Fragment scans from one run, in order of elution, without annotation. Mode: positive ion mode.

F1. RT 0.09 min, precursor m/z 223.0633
55.0510	6
70.0808	7
125.0715	8
147.1467	7
153.1829	7
163.1114	8
187.2411	8
223.0623	100

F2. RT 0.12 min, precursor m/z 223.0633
55.0580	5
79.9404	7
112.1196	6
127.1282	8
152.0273	7
181.0457	7
186.8479	7
204.9014	6
205.0343	6
223.0623	100

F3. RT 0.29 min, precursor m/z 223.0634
55.9734	8
60.9214	8
64.0535	14
75.9037	8
153.8776	9
163.0748	12
177.0909	10
194.9458	9
223.0626	100

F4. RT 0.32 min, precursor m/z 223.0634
61.9688	5
94.1208	6
97.0163	6
124.1503	7
150.0602	6
196.8409	7
207.0319	11
223.0625	100

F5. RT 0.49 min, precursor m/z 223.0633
106.0101	7
131.1693	7
223.0629	100

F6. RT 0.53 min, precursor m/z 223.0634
57.0750	6
62.0382	6
65.9207	6
77.1034	6
78.0392	6
99.0432	7
109.9969	7
111.8684	7
132.0514	7
156.8507	7
167.1447	7
213.9769	7
214.2218	7
223.0626	100

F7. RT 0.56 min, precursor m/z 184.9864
136.9958	40
155.0063	52
156.9647	3
162.9931	4
164.9906	100
174.9745	13
183.0011	8

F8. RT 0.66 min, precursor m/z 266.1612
73.0280	1
101.0592	1
103.0386	2
147.0650	1
175.0599	1
198.1118	1
248.0907	1
248.1281	1
266.1607	100

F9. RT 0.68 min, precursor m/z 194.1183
86.0961	1
124.0504	1
161.1281	1
176.1067	2
194.1167	100

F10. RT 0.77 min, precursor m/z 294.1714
80.9293	1
124.0124	1
143.8610	1
145.0638	1
215.0505	1
252.9735	1
294.1717	100

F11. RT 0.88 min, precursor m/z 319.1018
187.0571	6
287.0734	2
287.1240	1
291.0978	1
301.0825	1
301.1170	2
319.0988	100

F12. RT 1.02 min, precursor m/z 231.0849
116.0711	1
126.0554	1
175.0751	1
199.0572	3
202.1230	1
203.0826	1
213.0670	1
213.1257	1
214.1242	1
231.0835	100

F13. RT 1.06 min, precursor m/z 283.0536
111.0437	100
194.9994	5
251.0254	21
283.0514	55

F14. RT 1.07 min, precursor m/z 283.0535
111.0437	100
194.9989	5
251.0255	23
283.0515	58

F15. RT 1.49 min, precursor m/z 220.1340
55.0330	1
132.1017	1
202.0864	1
202.1213	1
220.1323	100

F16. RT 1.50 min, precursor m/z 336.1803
146.0810	1
160.0970	1
180.1021	2
244.0974	1
272.0917	1
274.1084	1
290.1147	1
291.0999	1
291.1326	1
292.1663	1
308.1156	1
313.1399	1
314.1285	1
318.0977	3
318.1362	2
318.1741	1
319.0950	1
319.1295	1
336.1826	100

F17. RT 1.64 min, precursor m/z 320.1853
80.0449	1
274.1161	1
275.1055	1
275.1397	1
276.1349	1
302.0312	1
302.1078	1
302.1436	2
303.0994	1
303.1355	1
320.1877	100

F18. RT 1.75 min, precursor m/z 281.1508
123.0785	1
219.1488	1
235.1082	1
235.1449	1
236.0922	1
237.1237	1
245.1279	3
249.0869	1
263.0189	1
263.0671	1
263.1031	3
263.1382	12
264.0859	1
281.1490	100

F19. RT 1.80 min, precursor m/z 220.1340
55.0328	1
136.0613	2
174.0902	1
176.1065	1
188.1068	1
192.1004	1
202.0851	1
220.1325	100

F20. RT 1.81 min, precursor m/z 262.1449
216.1000	1
216.1395	1
244.0921	1
244.1325	1
262.1431	100

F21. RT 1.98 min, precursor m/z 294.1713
152.0563	1
230.0813	1
234.1123	1
248.0899	1
248.1262	1
249.1233	1
266.1032	1
276.0816	2
276.1239	2
276.1598	1
277.1168	1
294.1714	100

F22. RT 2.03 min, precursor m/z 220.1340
136.0211	1
192.1007	1
202.0852	1
220.1324	100

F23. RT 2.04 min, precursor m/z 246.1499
128.0701	1
186.0322	1
200.1058	1
218.0766	1
218.1152	1
228.0657	1
228.1019	1
228.1591	1
246.1479	100

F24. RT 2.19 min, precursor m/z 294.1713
220.0949	1
232.0957	1
232.1317	1
234.1115	1
248.0906	1
248.1264	1
249.1234	1
250.1060	1
258.1123	1
262.1058	1
266.0642	1
266.1006	1
276.0839	2
276.1195	2
276.1602	1
277.1176	1
294.1693	100

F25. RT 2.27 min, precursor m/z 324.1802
122.0708	2
184.1075	3
192.1372	2
224.0912	1
235.1437	1
251.1033	1
261.1233	3
262.1066	1
263.1371	2
264.1246	1
265.1182	3
275.1021	2
279.1004	2
279.1336	8
280.1175	2
281.1142	1
281.1478	2
289.1180	4
290.1028	1
293.1132	12
293.1589	3
296.1600	1
307.0934	3
307.1292	22
307.1738	5
308.1109	3
308.1597	2
324.1808	100

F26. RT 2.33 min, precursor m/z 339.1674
226.0816	21
236.0663	1
249.1709	1
267.1808	5
277.1653	9
293.1568	1
295.1757	3
307.1291	1
311.1709	1
321.1095	1
321.1520	6
339.1636	100

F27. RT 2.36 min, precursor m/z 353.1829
263.1387	9
275.1013	8
279.0985	7
279.1339	8
289.1175	16
290.1006	10
291.0974	10
291.1333	17
293.1131	16
293.1490	9
303.0964	7
303.1340	7
307.0938	7
307.1287	31
307.1712	9
308.1101	12
309.1427	11
317.1118	16
317.1495	11
318.0975	7
321.1081	31
321.1463	8
325.1860	77
335.0874	21
335.1239	100
335.1626	58
336.1070	10
336.1467	8

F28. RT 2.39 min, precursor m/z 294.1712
150.0766	1
230.0795	1
233.1281	1
234.1109	1
234.1485	1
248.0894	1
248.1263	1
258.1129	1
262.1042	1
266.1017	1
276.0838	2
276.1196	2
276.1629	1
277.1174	1
294.1690	100

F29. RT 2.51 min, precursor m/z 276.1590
230.0800	1
230.1189	1
230.1534	1
248.0887	1
258.0383	1
258.1136	1
258.1302	1
258.1484	1
258.1706	1
276.1607	100

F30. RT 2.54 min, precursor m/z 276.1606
230.0804	1
230.1152	1
248.0894	1
258.1086	1
258.1302	1
258.1497	1
276.1588	100

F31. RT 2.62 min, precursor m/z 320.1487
230.1534	4
258.1479	3
276.1591	2
302.1428	1
320.1516	100

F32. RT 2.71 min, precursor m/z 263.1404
116.0702	1
120.0803	1
178.1095	1
203.0825	1
219.1487	1
231.0767	1
231.1122	3
235.1124	1
235.1440	1
245.0559	4
245.0949	2
245.1280	15
246.1120	1
263.1385	100

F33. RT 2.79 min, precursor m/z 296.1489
74.0233	5
149.0958	24
160.0753	6
165.0907	43
166.0953	4
178.0856	6
186.0758	4
190.1225	4
191.1063	33
192.1008	16
208.1329	17
218.1167	5
222.1119	7
223.1324	17
232.1327	9
238.1070	41
250.1099	4
250.1434	100
251.1468	11
254.1381	13
264.0838	4
264.1221	7
265.0829	5
278.1027	8
278.1371	11
278.1752	21
279.1017	5
279.1355	8

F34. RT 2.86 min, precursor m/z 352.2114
293.1140	1
303.1352	1
307.1285	1
321.1087	1
321.1458	1
334.1362	1
334.2013	1
335.1251	2
335.1622	3
352.2133	100

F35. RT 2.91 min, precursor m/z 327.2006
74.8910	2
89.0593	2
120.1572	1
133.0850	2
136.8434	1
146.9677	1
242.9241	1
295.1714	1
309.1466	2
309.1842	1
327.1971	100

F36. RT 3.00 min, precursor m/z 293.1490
102.0910	1
123.1167	1
202.1066	1
243.1141	1
261.1227	9
265.1176	1
275.1068	1
275.1382	8
293.1522	100

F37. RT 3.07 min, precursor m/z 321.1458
178.1096	1
245.1294	1
271.1070	5
277.1544	4
289.1170	3
303.1331	18
321.1479	100

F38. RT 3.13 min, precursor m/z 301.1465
123.0802	1
171.0834	1
199.0785	1
301.1463	100

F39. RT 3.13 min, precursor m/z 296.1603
162.1021	1
296.1620	100

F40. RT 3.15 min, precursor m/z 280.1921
91.0539	1
181.0967	1
188.1280	1
212.1274	1
248.0907	1
249.0878	1
249.1228	1
262.1058	1
262.1429	1
263.1389	1
280.1901	100

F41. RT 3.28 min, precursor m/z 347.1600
287.1411	1
315.1332	14
319.1670	1
329.1514	1
347.1625	100

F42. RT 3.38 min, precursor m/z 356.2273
58.0209	68
91.0704	78
95.0281	80
96.9356	71
124.1495	77
126.9340	77
135.8643	77
144.8177	79
148.1098	76
156.0784	82
209.1246	85
224.1605	88
232.8074	100
235.7528	85
255.2955	91
296.1849	87
308.9338	87
311.7957	94
352.9892	83

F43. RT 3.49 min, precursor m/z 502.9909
51.9801	35
55.9109	38
55.9149	34
55.9552	33
83.0485	41
93.9866	37
109.0269	40
109.0639	34
111.0431	69
119.0321	37
120.8832	48
121.0644	35
133.0636	48
135.0794	52
161.0582	98
162.0542	37
165.0530	68
179.0691	100
188.1508	53
189.9156	35
213.2027	36
285.0631	37
286.1042	40
317.1448	41
331.0826	39
331.8845	42
484.1476	39
485.1922	43

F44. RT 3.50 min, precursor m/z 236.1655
176.1060	2
204.0656	4
204.1014	57
218.0802	2
218.1144	2
218.1532	3
236.1635	100

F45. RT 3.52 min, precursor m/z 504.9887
53.0214	32
62.8944	28
68.9495	26
92.0326	31
101.0891	28
109.0275	38
111.0439	37
133.0637	55
135.0795	62
137.0593	44
161.0588	77
163.1135	31
165.0540	58
179.0689	100
179.9505	34
231.0399	31
242.9826	33
277.1053	35
315.7820	30
327.7688	28
334.9695	30
379.7845	34

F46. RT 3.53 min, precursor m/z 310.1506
310.0487	1
310.0859	1
310.1058	2
310.1210	2
310.1504	100
310.2029	23
310.2387	9

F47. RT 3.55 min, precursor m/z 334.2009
316.1896	1
334.2021	100

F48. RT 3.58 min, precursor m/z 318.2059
244.1689	3
245.1766	13
274.2157	2
318.2033	100

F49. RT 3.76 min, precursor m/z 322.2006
262.1047	1
276.1222	1
278.2108	1
290.1002	1
290.1391	1
294.1341	1
304.1205	1
304.1566	1
304.1918	1
304.2281	1
322.2027	100

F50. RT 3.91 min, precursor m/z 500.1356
114.1021	21
186.1342	22
199.1547	100
213.1701	9
228.1938	19
243.1808	4
260.1834	11
273.9560	5
340.1969	7
342.0186	38
344.1923	4
500.1404	29

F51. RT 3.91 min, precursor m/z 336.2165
318.2423	1
336.2166	100

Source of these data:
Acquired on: Q Exactive
This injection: run type: standard
Title: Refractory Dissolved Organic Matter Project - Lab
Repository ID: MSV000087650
